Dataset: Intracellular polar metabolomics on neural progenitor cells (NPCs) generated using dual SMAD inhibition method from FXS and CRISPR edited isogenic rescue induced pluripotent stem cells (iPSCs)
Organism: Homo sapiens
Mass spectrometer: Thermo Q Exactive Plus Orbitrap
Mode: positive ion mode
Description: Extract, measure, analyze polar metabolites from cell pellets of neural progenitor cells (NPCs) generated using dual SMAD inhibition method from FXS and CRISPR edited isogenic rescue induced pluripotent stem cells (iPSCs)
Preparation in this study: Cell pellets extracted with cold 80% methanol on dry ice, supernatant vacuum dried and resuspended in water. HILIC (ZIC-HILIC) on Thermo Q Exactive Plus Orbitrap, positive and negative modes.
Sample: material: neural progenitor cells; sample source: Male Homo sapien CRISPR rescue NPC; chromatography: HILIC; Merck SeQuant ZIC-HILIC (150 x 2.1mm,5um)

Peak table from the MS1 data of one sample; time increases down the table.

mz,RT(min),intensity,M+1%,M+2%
154.053,4.22,1.3e5,-,-
223.117,4.22,1.1e5,-,-
191.048,4.22,8.7e4,-,-
223.165,4.22,6.6e4,-,-
160.076,4.22,6.3e4,-,-
650.394,4.22,5.4e4,-,-
217.104,4.24,2.0e5,-,-
118.090,4.24,1.3e5,-,-
196.097,4.24,8.8e4,-,-
108.081,4.24,6.0e4,-,-
230.140,4.26,2.2e5,-,-
152.082,4.26,1.2e5,-,-
119.086,4.26,1.0e5,-,-
168.149,4.26,8.2e4,-,-
204.138,4.26,6.5e4,-,-
159.149,4.29,4.5e5,-,-
134.027,4.29,3.7e5,-,-
124.039,4.29,1.2e5,-,-
200.103,4.29,9.8e4,-,-
209.096,4.29,8.3e4,-,-
694.421,4.29,6.4e4,-,-
263.081,4.29,6.2e4,-,-
175.108,4.29,6.1e4,-,-
176.107,4.29,5.4e4,-,-
222.116,4.31,4.6e5,-,-
88.022,4.31,2.8e5,-,-
183.076,4.31,1.8e5,-,-
162.102,4.31,1.6e5,-,-
222.084,4.31,1.1e5,-,-
203.103,4.31,9.6e4,-,-
206.102,4.31,7.3e4,-,-
284.331,4.31,7.1e4,-,-
134.071,4.31,6.7e4,-,-
156.077,4.31,6.3e4,-,-
206.092,4.31,6.2e4,-,-
521.511,4.31,5.6e4,-,-
110.071,4.34,2.4e5,-,-
137.071,4.34,2.3e5,-,-
247.057,4.34,1.7e5,-,-
112.039,4.34,1.6e5,-,-
